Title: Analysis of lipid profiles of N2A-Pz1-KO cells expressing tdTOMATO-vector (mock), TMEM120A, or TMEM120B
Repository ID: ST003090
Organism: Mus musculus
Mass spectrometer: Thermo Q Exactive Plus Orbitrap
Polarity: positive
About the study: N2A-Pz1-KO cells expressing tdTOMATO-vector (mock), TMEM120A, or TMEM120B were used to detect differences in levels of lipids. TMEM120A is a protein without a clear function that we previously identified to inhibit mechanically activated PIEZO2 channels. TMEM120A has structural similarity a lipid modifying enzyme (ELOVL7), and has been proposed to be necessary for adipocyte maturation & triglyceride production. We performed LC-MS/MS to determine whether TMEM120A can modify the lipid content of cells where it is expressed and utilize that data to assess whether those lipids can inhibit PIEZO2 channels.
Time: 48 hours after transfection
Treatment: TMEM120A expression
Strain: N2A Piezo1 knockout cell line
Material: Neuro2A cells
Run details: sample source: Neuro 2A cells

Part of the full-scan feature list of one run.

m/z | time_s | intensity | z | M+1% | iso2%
788.7169 | 1015 | 4.4e5 | 1 | 25 | -
972.8935 | 1015 | 1.7e5 | 1 | 73 | -
720.5756 | 1015 | 8.2e4 | - | - | -
523.4714 | 1016 | 1.6e5 | 1 | 40 | -
852.8356 | 1016 | 6.6e5 | 1 | 58 | 23
940.8882 | 1016 | 2.2e5 | - | - | -
931.8504 | 1016 | 1.7e5 | - | - | -
839.7877 | 1017 | 3.1e5 | 1 | 35 | -
952.8310 | 1017 | 2.2e5 | - | - | -
967.9078 | 1017 | 8.4e4 | - | - | -
996.9146 | 1017 | 7.4e4 | - | - | -
787.7136 | 1017 | 7.2e5 | - | - | -
866.8520 | 1017 | 6.4e5 | 1 | 60 | 19
765.7318 | 1017 | 5.0e5 | 1 | 57 | 17
938.8365 | 1018 | 5.1e5 | 1 | 64 | -
908.8048 | 1018 | 4.7e5 | 1 | 71 | -
449.3296 | 1018 | 2.6e5 | 1 | 15 | -
791.7473 | 1018 | 4.6e5 | 1 | 50 | -
837.8087 | 1018 | 3.8e5 | - | - | -
894.8740 | 1018 | 1.4e5 | - | - | -
966.9038 | 1018 | 1.3e5 | - | - | -
869.7546 | 1018 | 8.0e4 | 1 | 58 | -
859.7925 | 1019 | 1.9e5 | - | - | -
549.4871 | 1019 | 9.4e4 | 1 | 46 | -
943.7924 | 1020 | 7.7e4 | - | - | -
535.5078 | 1020 | 3.2e5 | 1 | 41 | -
619.5415 | 1020 | 2.3e5 | 1 | 55 | -
878.8510 | 1021 | 6.9e5 | 1 | 66 | 20
892.8674 | 1021 | 6.8e5 | 1 | 57 | -
858.7893 | 1021 | 3.0e5 | - | - | -
614.5861 | 1021 | 1.3e5 | - | - | -
674.5940 | 1021 | 8.1e4 | - | - | -
895.7707 | 1021 | 7.9e4 | - | - | -
793.7546 | 1021 | 7.7e4 | - | - | -
928.8310 | 1021 | 6.6e5 | - | - | -
904.8664 | 1021 | 2.8e5 | 1 | 69 | -
372.3607 | 1021 | 9.9e4 | - | - | -
652.6016 | 1021 | 8.3e4 | - | - | -
890.8155 | 1022 | 7.4e5 | 1 | 59 | -
563.5390 | 1022 | 4.0e5 | 1 | 44 | -
719.6520 | 1022 | 2.6e5 | 1 | 30 | -
841.7512 | 1022 | 8.7e4 | - | - | -
885.8086 | 1023 | 3.9e5 | - | - | -
668.6337 | 1023 | 2.6e5 | 1 | 45 | -
863.8245 | 1023 | 1.8e5 | - | - | -
817.7626 | 1023 | 1.4e5 | 1 | 65 | -
673.5908 | 1023 | 1.3e5 | - | - | -
926.8366 | 1023 | 7.3e4 | - | - | -
933.7864 | 1023 | 9.3e4 | 1 | 58 | -
839.7448 | 1024 | 4.8e5 | 1 | 56 | -
718.6487 | 1024 | 4.8e5 | - | - | -
889.7610 | 1024 | 9.6e4 | 1 | 70 | -
704.6328 | 1024 | 8.7e4 | - | - | -
884.8052 | 1024 | 5.6e5 | - | - | -
918.8830 | 1024 | 2.5e5 | 1 | 69 | -
934.8205 | 1024 | 9.2e4 | - | - | -
589.5544 | 1024 | 8.3e4 | - | - | -
982.8628 | 1025 | 2.7e5 | 1 | 67 | -
929.8345 | 1025 | 4.5e5 | - | - | -
716.6334 | 1025 | 2.6e5 | - | - | -
710.7009 | 1025 | 8.7e4 | - | - | -
965.8555 | 1025 | 7.3e4 | - | - | -
855.8097 | 1026 | 4.7e5 | - | - | -
858.7587 | 1026 | 4.6e5 | - | - | -
640.6592 | 1026 | 3.8e5 | 1 | 45 | -
796.7740 | 1026 | 3.3e5 | 1 | 64 | 20
916.8311 | 1026 | 2.7e5 | - | - | -
882.8340 | 1026 | 1.4e5 | - | - | -
936.8939 | 1027 | 6.2e5 | - | - | -
832.8582 | 1027 | 1.4e5 | - | - | -
938.9001 | 1027 | 1.4e5 | 1 | 24 | -
924.8845 | 1027 | 1.4e5 | - | - | -
678.6172 | 1028 | 9.5e4 | 1 | 52 | -
856.8129 | 1028 | 9.4e4 | - | - | -
1008.8784 | 1028 | 1.4e5 | 1 | 67 | -
922.8780 | 1029 | 6.0e5 | 1 | 67 | -
937.8971 | 1029 | 3.8e5 | - | - | -
963.9128 | 1029 | 4.5e5 | - | - | -
917.8344 | 1029 | 1.8e5 | - | - | -
717.6364 | 1029 | 1.4e5 | - | - | -
833.8616 | 1029 | 1.0e5 | 1 | 33 | -
822.7896 | 1030 | 6.1e5 | 1 | 55 | -
907.8481 | 1030 | 5.6e5 | - | - | -
694.6491 | 1030 | 4.0e5 | 1 | 54 | 14
859.7618 | 1030 | 1.5e5 | - | - | -
579.5338 | 1030 | 9.9e4 | 1 | 43 | -
368.3388 | 1030 | 8.7e4 | - | - | -
962.9095 | 1031 | 6.8e5 | - | - | -
402.2269 | 1031 | 8.2e4 | - | - | -
865.7605 | 1031 | 9.7e4 | - | - | -
649.5904 | 1031 | 8.4e4 | - | - | -
948.8937 | 1032 | 6.9e5 | 1 | 77 | 25
367.3354 | 1032 | 3.0e5 | - | - | -
911.7930 | 1032 | 1.7e5 | - | - | -
964.9157 | 1032 | 1.7e5 | - | - | -
976.9161 | 1032 | 1.1e5 | - | - | -
954.8468 | 1033 | 2.1e5 | - | - | -
824.7957 | 1033 | 9.7e4 | - | - | -
988.9249 | 1034 | 3.6e5 | 1 | 70 | -
848.8053 | 1034 | 3.4e5 | 1 | 62 | -
